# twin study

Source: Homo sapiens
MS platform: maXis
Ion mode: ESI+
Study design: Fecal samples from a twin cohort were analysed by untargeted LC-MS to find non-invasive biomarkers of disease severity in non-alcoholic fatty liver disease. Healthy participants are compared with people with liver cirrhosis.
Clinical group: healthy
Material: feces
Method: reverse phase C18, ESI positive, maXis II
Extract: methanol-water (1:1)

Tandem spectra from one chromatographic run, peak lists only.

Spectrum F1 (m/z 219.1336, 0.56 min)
  132.1006	999
  219.1353	625
  90.0544	553
  173.1279	542
  86.0950	529
  122.0583	360
  201.1210	319
  95.0494	148
  152.9456	120
  164.0878	113
  136.0740	106
  103.0743	103
  84.0783	100
  190.9586	100
  93.0428	96
  174.1343	96
  202.1059	96
  133.1033	93
  144.0666	82
  193.8669	82
  142.0905	79
  110.0767	76

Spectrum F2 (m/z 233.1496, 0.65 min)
  233.1507	999
  187.1456	701
  87.0988	640
  132.1002	503
  86.0943	407
  215.1317	302
  215.1522	214
  120.0735	185
  187.1229	165
  75.0421	153
  88.1078	129
  188.1496	117
  215.0160	105
  139.0860	101
  110.0709	93
  170.0975	93
  175.1195	93
  143.1135	89
  173.0268	85
  229.1473	81
  174.0513	64
  216.0898	52

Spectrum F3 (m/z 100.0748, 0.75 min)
  100.0742	999
  97.0268	154

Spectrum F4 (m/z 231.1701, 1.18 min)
  231.1713	999
  185.1640	138
  229.1515	51
  86.0898	46
  206.1608	44
  179.0730	39
  175.1241	38
  184.0627	38
  131.9713	37
  146.0211	33
  170.0918	33
  173.0906	32
  186.8232	32
  142.0976	30
  116.0033	29
  190.0093	29
  196.0836	29
  132.0900	27
  129.1039	24
  197.0087	20
  214.1463	20
  177.0447	19

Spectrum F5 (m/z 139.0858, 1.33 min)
  139.0839	999
  124.0590	466
  111.0931	122
  116.9286	73
  96.0656	53

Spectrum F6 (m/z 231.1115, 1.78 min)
  231.1142	999
  158.0982	926
  214.0873	401
  143.0728	270
  188.0671	243
  168.0837	228
  159.0971	174
  154.0730	166
  157.0839	158
  129.0673	116
  131.0679	112
  167.0713	108
  127.0344	104
  161.0608	100
  162.0123	93
  225.0478	85
  206.9240	77
  156.0821	73
  213.0620	73
  130.0970	69
  215.0891	69
  155.0682	58

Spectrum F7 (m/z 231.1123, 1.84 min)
  158.0964	999
  214.0872	639
  231.1144	621
  188.0712	237
  159.0920	148
  157.0898	130
  167.0712	102
  168.0806	89
  156.0790	86
  84.9570	82
  144.0863	80
  167.0510	80
  207.0204	71
  189.0710	68
  214.0552	68
  153.0691	66
  215.0912	64
  142.0636	59
  216.1579	59
  129.9725	55
  117.0560	52
  157.9575	50

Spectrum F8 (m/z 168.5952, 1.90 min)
  167.0102	999
  94.0334	790
  125.1024	790
  154.0555	651
  145.9871	534
  79.0544	511
  112.1102	511
  84.9589	488
  104.9649	488
  146.0730	372

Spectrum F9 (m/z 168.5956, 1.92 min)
  160.0935	999
  109.0025	257

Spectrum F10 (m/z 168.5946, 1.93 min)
  160.0927	999
  145.1034	799
  162.0078	649
  95.0558	599
  88.9961	575
  151.0196	549
  143.0547	524
  126.1264	450

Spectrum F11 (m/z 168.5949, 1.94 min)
  114.1278	999
  162.0087	999
  160.0911	866
  112.0582	799
  84.0785	644
  93.0303	644
  151.0114	644
  112.0376	555
  84.9622	533
  131.9746	511
  144.0698	488
  127.0363	444
  112.1121	422
  166.0303	400
  97.0976	377
  123.1148	355

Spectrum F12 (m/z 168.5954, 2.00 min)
  144.0699	999
  164.0258	806
  85.0327	660
  151.0193	628
  136.0094	483
  116.0502	451
  85.0864	419
  160.0369	274

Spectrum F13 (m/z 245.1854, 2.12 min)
  86.0958	999
  245.1872	812
  199.1841	116
  228.1477	102
  215.1261	95
  171.0632	78
  201.1058	78
  185.1325	76
  186.9916	76
  242.9796	76
  121.9962	74
  119.0901	69
  120.0766	69
  186.1271	66
  87.0961	64
  160.9640	59
  164.0671	55
  113.9640	52
  197.1174	52
  211.1213	52
  185.1628	50
  200.0564	50

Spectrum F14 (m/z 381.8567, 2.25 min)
  156.0775	999
  110.0680	935
  221.1253	330
  157.0950	271
  129.0993	266
  259.0992	266
  117.0657	250
  137.0629	239
  86.0953	229
  355.2117	207
  127.0478	202
  380.1538	202
  370.1805	197
  262.0895	191
  294.1649	191
  227.1655	186
  233.1125	181
  287.1456	181
  293.1132	181
  163.1254	175
  241.1230	175
  247.1152	175

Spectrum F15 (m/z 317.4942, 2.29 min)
  86.0955	999
  131.0818	721
  110.0697	417
  159.0766	266
  157.1297	213
  205.1198	208
  201.1238	149
  227.1112	146
  185.1296	139
  239.1298	134
  307.6809	129
  173.1276	125
  198.0813	110
  139.0491	101
  247.9877	93
  86.0300	91
  156.0771	89
  157.0781	89
  183.1095	89
  315.1314	86
  229.1527	84
  181.1154	79

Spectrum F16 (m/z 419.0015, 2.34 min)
  419.0029	999
  238.9833	285
  163.0113	223
  245.1810	210
  229.1207	205
  236.9808	201
  85.0299	196
  163.0876	183
  200.9882	178
  221.0209	174
  238.0567	174
  227.9958	152
  318.0033	152
  165.0057	147
  146.0574	143
  216.0664	143
  147.0937	138
  197.1783	138
  344.1564	138
  305.1088	134
  290.9732	129
  84.0811	125

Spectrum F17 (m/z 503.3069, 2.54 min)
  89.0577	999
  133.0858	881
  177.1092	637
  90.0634	185
  503.3138	175
  86.0956	113
  221.1416	103
  107.0715	78
  129.1021	65
  270.0850	62
  91.0733	60
  156.0832	57
  459.2793	57
  169.0902	54
  437.2291	54
  356.1040	53
  178.1114	51
  231.1742	51
  327.2031	51
  201.1276	50
  433.2099	50
  134.0810	49

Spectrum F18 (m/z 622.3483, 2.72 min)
  89.0585	999
  133.0855	786
  437.2352	304
  177.1125	295
  349.1847	257
  481.2593	238
  393.2105	196
  305.1570	175
  261.1296	167
  87.0418	159
  217.1066	126
  525.2892	124
  155.0689	95
  131.0716	88
  188.1059	80
  199.0959	80
  569.3118	77
  111.0428	77
  243.1264	75
  415.2587	74
  331.1754	66
  157.0810	66

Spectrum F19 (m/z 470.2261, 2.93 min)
  345.1439	999
  346.1486	187
  197.0701	101
  213.1007	85
  197.1100	67
  267.1097	63
  180.1027	60
  239.1216	58
  256.1118	57
  240.1176	55
  317.1515	55
  184.0953	54
  285.1295	54
  211.1403	50
  166.0519	48
  467.2313	47
  213.1319	45
  94.0626	42
  163.1512	42
  211.0241	42
  223.1078	42
  347.1579	42

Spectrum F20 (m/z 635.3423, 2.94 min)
  387.1912	999
  511.2673	249
  358.1518	237
  589.3036	209
  299.1398	170
  359.1566	154
  510.2607	141
  346.1882	137
  270.1359	129
  388.1926	123
  464.2154	94
  348.2018	88
  512.2709	88
  635.3482	85
  590.3035	78
  313.1508	76
  226.1099	74
  465.2222	71
  211.1214	66
  300.1420	64
  225.1033	61
  271.1436	58

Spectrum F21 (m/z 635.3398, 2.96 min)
  387.1910	999
  358.1540	289
  299.1384	274
  510.2560	246
  589.3134	213
  511.2750	180
  466.2310	153
  226.1088	148
  225.1023	140
  388.1891	140
  211.1263	125
  346.1930	125
  357.1404	125
  223.9743	115
  210.1155	111
  301.1497	111
  271.1471	110
  465.2269	103
  166.0876	101
  359.1659	98
  238.1044	95
  464.2120	93

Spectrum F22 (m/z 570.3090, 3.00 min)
  570.3127	999
  472.3395	238
  255.2062	191
  394.3125	172
  510.2840	172
  412.3248	160
  413.3472	134
  454.3366	134
  256.2223	131
  256.2054	124
  145.1007	112
  121.0630	107
  463.2551	102
  198.0866	100
  552.3049	95
  187.1405	93
  86.0936	91
  362.1029	91
  251.0811	88
  510.4472	88
  142.0873	83
  161.1318	81

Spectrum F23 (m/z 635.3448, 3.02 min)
  589.3033	999
  387.1886	754
  346.1905	536
  299.1364	470
  358.1548	345
  464.2190	331
  590.3055	303
  388.1917	294
  348.2112	252
  238.1113	237
  635.3452	217
  421.2357	216
  269.1269	207
  392.2007	196
  270.1369	193
  333.1830	191
  271.1481	177
  510.2568	177
  591.3070	170
  465.2195	168
  406.2073	165
  347.1937	163

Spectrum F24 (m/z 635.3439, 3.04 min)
  387.1910	999
  589.3022	750
  358.1564	341
  346.1910	292
  464.2203	271
  466.2326	250
  590.3062	242
  511.2678	234
  388.1976	222
  299.1397	221
  333.1857	204
  348.2070	185
  406.2159	179
  392.1996	131
  635.3513	119
  224.1272	118
  271.1464	118
  510.2561	103
  405.2010	96
  465.2263	95
  196.1008	92
  226.1115	92

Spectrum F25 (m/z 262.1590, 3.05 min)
  215.0848	999
  262.1614	561
  216.0936	486
  231.1180	368
  202.0775	206
  205.0988	155
  189.0699	133
  213.0714	123
  153.0684	114
  191.0799	85
  203.0882	85
  116.0573	82
  187.0555	80
  153.0554	73
  180.0901	60
  229.1005	60
  204.0958	58
  218.1025	58
  154.0768	53
  188.1454	53
  190.0810	51
  217.0959	48

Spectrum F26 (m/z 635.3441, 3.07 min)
  387.1937	999
  589.3040	732
  358.1454	706
  346.1921	530
  464.2157	383
  299.1375	318
  355.2671	288
  135.0645	272
  271.1396	257
  456.1442	257
  465.2222	252
  511.2657	237
  255.1543	227
  225.1016	222
  348.2043	217
  590.3163	212
  240.1255	207
  482.1825	197
  633.3752	197
  193.1315	192
  226.1145	187
  231.1142	187

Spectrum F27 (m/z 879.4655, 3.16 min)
  631.3152	999
  879.4744	655
  507.2325	571
  632.3190	365
  508.2436	364
  448.2195	319
  434.2147	254
  343.1715	234
  506.2277	200
  509.2454	176
  435.2143	165
  390.2195	158
  375.1989	150
  283.1433	144
  374.1905	126
  316.1846	125
  328.1929	99
  539.2203	99
  302.1693	90
  301.1537	84
  356.1862	84
  633.3469	83

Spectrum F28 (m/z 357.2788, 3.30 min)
  357.2769	999
  247.1728	141
  355.2817	137
  147.1156	131
  149.1329	126
  221.1546	126
  215.1808	118
  261.1809	111
  81.0687	101
  271.1385	99
  308.2840	92
  235.0097	88
  339.2768	84
  248.1665	81
  251.1419	81
  302.6702	79
  225.1164	77
  203.1714	75
  135.1175	73
  192.1082	71
  292.1824	71
  161.1453	66

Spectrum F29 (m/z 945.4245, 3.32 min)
  473.2178	999
  367.1909	262
  243.1741	249
  95.0491	222
  474.2223	200
  157.0986	171
  455.2116	169
  179.0838	155
  437.1866	148
  187.1085	136
  195.1146	136
  253.1571	134
  385.2083	131
  229.1250	125
  159.1167	122
  173.0930	122
  227.1456	112
  183.1130	101
  209.0953	101
  210.1024	98
  215.1430	98
  163.0755	94

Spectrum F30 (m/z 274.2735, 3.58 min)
  274.2764	999
  152.0603	138
  107.0854	123
  238.1404	116
  205.1094	112
  154.0174	109
  253.1432	105
  145.0980	101
  159.0319	90
  89.0764	80
  156.0875	80
  235.0782	76
  189.1662	72
  269.1557	72
  147.9681	69
  203.0470	58
  175.9973	47

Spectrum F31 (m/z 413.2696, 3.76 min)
  413.2653	999
  411.2523	167
  169.0951	124
  145.0985	104
  167.0952	100
  175.1454	84
  203.1589	84
  213.1632	80
  219.0798	80
  281.1925	77
  95.0845	74
  175.1026	74
  191.0705	70
  183.1308	67
  105.0722	63
  297.2401	63
  411.1919	63
  170.0566	60
  337.2056	60
  109.0649	57
  351.1678	57
  370.2707	57

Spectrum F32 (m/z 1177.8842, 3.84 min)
  357.2787	999
  375.2893	443
  358.2817	235
  376.2912	149
  749.5748	103
  359.2826	83
  339.2709	44

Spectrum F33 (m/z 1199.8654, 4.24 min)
  415.2809	999
  807.5726	332
  416.2843	264
  808.5764	159
  433.2919	146

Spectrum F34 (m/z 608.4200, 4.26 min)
  431.2466	999
  357.2781	893
  449.2614	773
  413.2322	696
  447.2451	348
  467.2676	296
  432.2597	188
  412.2714	170
  403.2610	156
  395.2243	149
  465.2454	142
  411.2602	136
  414.2393	133
  450.2598	131
  433.2472	127
  468.2670	120
  187.1505	115
  175.1391	108
  177.1259	102
  412.7745	102
  291.0942	93
  448.2454	93

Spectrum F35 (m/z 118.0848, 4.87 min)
  118.0846	999
  76.9330	89
  94.9407	86

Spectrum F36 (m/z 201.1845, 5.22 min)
  201.1862	999
  97.1000	158
  135.0978	124
  117.0901	117
  95.0844	97
  75.0489	90
  89.0589	87
  101.0579	87
  90.0385	84
  85.0997	77
  112.0871	77
  116.9272	77
  153.9531	77
  83.0440	74
  181.1585	74
  143.0851	54

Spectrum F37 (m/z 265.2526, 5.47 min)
  265.2546	999
  247.2417	386
  81.0682	240
  149.1311	219
  95.0841	206
  97.1011	182
  123.1157	181
  83.0840	171
  248.2480	144
  163.1490	141
  135.1155	135
  111.1168	112
  121.1005	110
  113.0958	97
  93.0700	90
  109.1008	78
  177.1619	78
  122.1005	69
  143.1434	66
  85.0634	63
  84.0878	61
  107.0864	58

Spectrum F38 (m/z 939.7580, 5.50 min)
  339.2208	999
  357.2308	929
  639.4865	615
  375.2417	320
  340.2237	263
  321.2109	253
  640.4905	250
  345.2376	124
  358.2325	113
  376.2459	95
  641.4919	59
  322.2140	56

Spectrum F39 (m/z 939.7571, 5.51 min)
  639.4891	999
  339.2213	535
  357.2317	470
  640.4932	351
  375.2419	192
  321.2113	109
  340.2234	88
  345.2386	85
  358.2322	84
  641.4987	84

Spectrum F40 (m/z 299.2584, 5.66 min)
  299.2595	999
  141.1256	933
  253.2526	686
  109.1013	366
  263.2367	366
  245.2238	350
  111.1165	335
  123.1144	303
  81.0689	262
  83.0851	250
  254.2550	247
  97.1005	238
  151.1084	213
  142.1338	148
  95.0860	128
  235.2444	128
  125.1290	119
  264.2361	114
  281.2450	100
  161.1343	95
  246.2282	94
  169.1158	92

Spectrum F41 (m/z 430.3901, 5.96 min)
  430.3911	999
  311.2958	801
  312.2994	171
  428.3731	55

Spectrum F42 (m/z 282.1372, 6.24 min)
  252.1280	999
  241.1231	325
  282.1367	319
  200.0858	303
  264.1286	297
  223.1243	285
  222.1164	273
  243.1252	270
  214.0974	267
  215.1030	202
  207.0884	184
  253.1281	165
  234.1160	162
  229.1240	159
  184.0611	153
  193.0724	147
  208.0992	147
  186.0684	144
  198.0701	126
  251.1422	126
  219.0960	120
  221.1104	120

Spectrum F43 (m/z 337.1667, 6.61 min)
  267.0894	999
  269.0982	580
  271.0975	419
  337.1661	328
  189.0066	237
  231.0308	204
  174.9866	191
  229.0385	188
  335.1758	169
  268.0878	159
  196.0818	136
  270.1086	136
  241.0624	133
  225.0168	130
  287.1226	126
  265.0871	123
  245.0689	117
  140.9816	110
  185.0092	110
  215.0284	101
  299.2694	101
  181.0580	97

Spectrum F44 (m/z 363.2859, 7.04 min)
  363.2889	999
  144.9932	98
  99.0803	95
  119.0856	89
  139.1096	86
  75.0424	78
  162.9743	72
  164.9225	66
  305.2323	60
  339.2228	60
  142.9757	42

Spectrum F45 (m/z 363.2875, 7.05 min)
  363.2899	999
  148.0589	235
  279.0178	140
  359.7050	140
  174.9683	127
  140.9850	121
  273.1484	121
  301.0892	121
  175.1362	108
  182.1052	108
  263.1038	102
  163.1468	95

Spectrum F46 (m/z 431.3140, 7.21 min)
  431.3145	999
  165.0885	102
  137.0983	46
  305.2218	41
  85.1044	36
  171.0165	33
  93.0645	27
  173.1313	26
  173.0950	25
  413.3035	23
  404.8430	21
  255.0902	20
  195.0724	15
  369.1205	15

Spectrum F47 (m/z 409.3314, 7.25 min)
  165.0898	999
  151.0770	947
  409.3326	827
  85.0998	719
  205.1207	702
  177.0934	633
  407.3156	599
  265.1797	568
  229.1595	560
  209.1163	542
  181.0764	508
  193.1225	452
  293.2137	418
  363.2095	413
  237.1461	409
  179.1079	405
  219.1376	366
  233.1537	344
  251.1651	336
  247.1687	331
  195.1004	293
  381.2212	293

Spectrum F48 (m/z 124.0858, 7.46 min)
  124.0854	999
  115.9637	121

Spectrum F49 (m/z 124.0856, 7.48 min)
  124.0850	999
  108.0452	109

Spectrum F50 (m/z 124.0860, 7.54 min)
  124.0856	999
  124.0354	237
  123.0434	91
  123.0882	91

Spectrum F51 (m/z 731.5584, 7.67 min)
  357.2781	999
  358.2838	285
  201.1623	122
  147.1139	92
  275.1985	69
  249.1833	64
  133.0967	64
  175.1493	59
  339.2707	58
  121.1002	58
  247.1705	56
  713.5583	56
  414.2966	56
  161.1314	54
  135.1122	50
  261.1850	47
  235.1686	46
  215.1698	44

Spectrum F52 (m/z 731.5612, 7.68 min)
  357.2777	999
  358.2803	203
  275.1983	124
  181.1224	111
  201.1616	108
  135.1186	89
  339.2661	82
  570.5173	80
  107.0854	79
  133.0980	79
  161.1286	79
  215.1767	79
  713.5385	79
  202.1702	77
  414.3063	75
  105.0679	70
  147.1205	70
  217.1917	63
  247.1738	63
  243.2124	62
  175.1493	60
  99.0407	56

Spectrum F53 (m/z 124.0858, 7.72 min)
  124.0853	999
  107.0611	102

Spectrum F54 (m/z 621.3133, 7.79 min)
  621.3091	999
  561.2906	131
  431.1888	117
  446.2121	95
  461.2332	93
  447.2224	91
  562.2876	89
  403.1945	69
  533.2535	68
  445.2028	66
  505.2293	66
  460.2142	64
  433.2324	47
  419.2285	46
  388.1695	41
  418.2129	41
  433.1978	40
  459.2258	35
  417.2169	33
  519.2437	33
  446.2528	32
  619.4782	29

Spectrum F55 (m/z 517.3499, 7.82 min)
  517.3524	999
  142.0806	86
  422.4667	83
  329.1995	77
  321.8577	68
  446.3571	68
  270.0148	66
  455.3573	63
  382.3158	60
  457.3270	60
  131.0835	51
  284.8134	51
  514.3364	49
  514.5673	49
  515.3847	49
  165.0865	37

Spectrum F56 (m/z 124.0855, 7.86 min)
  124.0855	999
  83.0598	50

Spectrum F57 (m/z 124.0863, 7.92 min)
  124.0853	999

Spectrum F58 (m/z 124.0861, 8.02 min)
  124.0847	999
  83.0610	99

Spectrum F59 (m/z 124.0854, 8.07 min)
  124.0863	999
  107.0594	77
  93.0539	63

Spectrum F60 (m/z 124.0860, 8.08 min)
  124.0867	999
  83.0583	48

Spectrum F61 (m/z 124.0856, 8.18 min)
  124.0879	999
  107.0603	59

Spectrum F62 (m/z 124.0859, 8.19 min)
  124.0865	999
  83.0605	55

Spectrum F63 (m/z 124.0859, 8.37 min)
  124.0867	999
  83.0606	112
